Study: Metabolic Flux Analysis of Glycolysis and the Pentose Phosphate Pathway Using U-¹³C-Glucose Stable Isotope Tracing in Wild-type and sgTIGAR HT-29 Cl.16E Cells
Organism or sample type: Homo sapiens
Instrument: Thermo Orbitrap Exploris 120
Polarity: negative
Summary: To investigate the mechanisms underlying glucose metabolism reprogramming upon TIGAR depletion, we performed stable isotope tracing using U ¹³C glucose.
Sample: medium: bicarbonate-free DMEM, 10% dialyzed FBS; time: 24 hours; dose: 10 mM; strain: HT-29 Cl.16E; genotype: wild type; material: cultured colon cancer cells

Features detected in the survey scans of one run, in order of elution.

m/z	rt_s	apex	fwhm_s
965.1627	335	2.1e5	2
642.1031	336	1.9e6	3
203.0866	336	1.5e6	2
310.5603	336	1.3e6	2
201.0711	336	7.8e5	3
639.0932	336	7.7e5	2
112.0517	336	5.7e5	9
747.0917	336	3.8e5	3
628.0562	336	3.8e5	2
721.0498	336	3.5e5	2
306.0452	336	3.5e5	2
216.0181	336	3.3e5	2
697.0954	336	3.2e5	1
638.5909	336	2.9e5	2
714.0261	336	2.7e5	1
657.0748	336	2.6e5	2
660.0839	336	2.5e5	3
158.9391	336	2.4e5	3
763.0649	336	2.2e5	2
717.0824	336	2.1e5	2
112.9225	336	2.1e5	2
345.0089	336	1.9e6	1
78.9590	336	1.5e6	2
196.8949	336	1.1e6	2
91.0505	336	6.3e5	4
92.0345	336	5.8e5	5
665.0882	336	5.7e5	3
633.0734	336	4.6e5	2
386.9650	336	3.5e5	1
349.9033	336	3.4e5	2
643.6078	336	3.3e5	2
404.9757	336	3.1e5	1
193.9033	336	3.0e5	1
725.1108	336	2.9e5	3
499.0638	336	2.7e5	2
650.0843	336	2.5e5	2
745.0848	336	2.3e5	4
724.1067	336	2.2e5	3
269.9317	336	2.2e5	2
653.5953	336	2.1e5	3
87.0087	336	2.1e5	2
193.0264	336	2.0e6	1
191.0197	336	2.0e6	1
201.0255	336	1.8e6	17
196.0365	336	8.0e5	3
111.0088	336	8.0e5	2
180.9000	336	6.8e5	2
113.0155	336	5.6e5	2
112.0122	336	4.8e5	2
179.8922	336	3.6e5	2
115.0222	336	3.5e5	2
168.9812	336	3.2e5	2
408.0010	336	3.1e5	1
114.0189	336	3.1e5	2
664.0855	336	3.1e5	3
290.0653	336	2.9e5	4
197.0399	336	2.8e5	2
116.0717	336	2.8e5	33
723.1033	336	2.2e5	3
112.9856	336	2.1e5	1
105.0378	336	1.2e6	2
150.0311	336	6.3e5	2
104.0345	336	6.0e5	2
231.0622	336	4.2e5	1
149.0277	336	4.0e5	2
101.0244	336	3.5e5	2
186.0408	336	3.4e5	1
748.0951	336	3.3e5	3
102.0278	336	2.3e5	1
194.9058	337	1.7e6	5
195.9058	337	2.5e5	5
272.8832	337	2.2e5	4
143.9914	337	2.3e5	2
308.0759	338	1.0e6	3
306.0692	338	2.5e5	3
300.0490	338	3.8e5	3
445.0313	338	2.1e5	3
341.0462	338	1.5e6	2
133.0143	338	1.2e6	2
340.0429	338	1.1e6	2
638.1326	338	8.0e5	2
639.1361	338	7.5e5	2
640.1394	338	6.7e5	2
641.1427	338	5.4e5	2
91.0504	338	5.0e5	2
661.1182	338	4.6e5	2
136.0243	338	4.2e5	4
660.1148	338	4.2e5	2
135.0210	338	4.1e5	4
662.1216	338	3.9e5	2
115.0037	338	3.7e5	2
663.1248	338	3.0e5	2
637.1293	338	2.9e5	2
418.9897	338	2.8e5	1
422.0461	338	2.8e5	3
683.1004	338	2.7e5	2
682.0970	338	2.4e5	2
316.0544	338	2.2e5	2
137.0277	338	2.1e5	5
317.0578	339	6.6e5	2
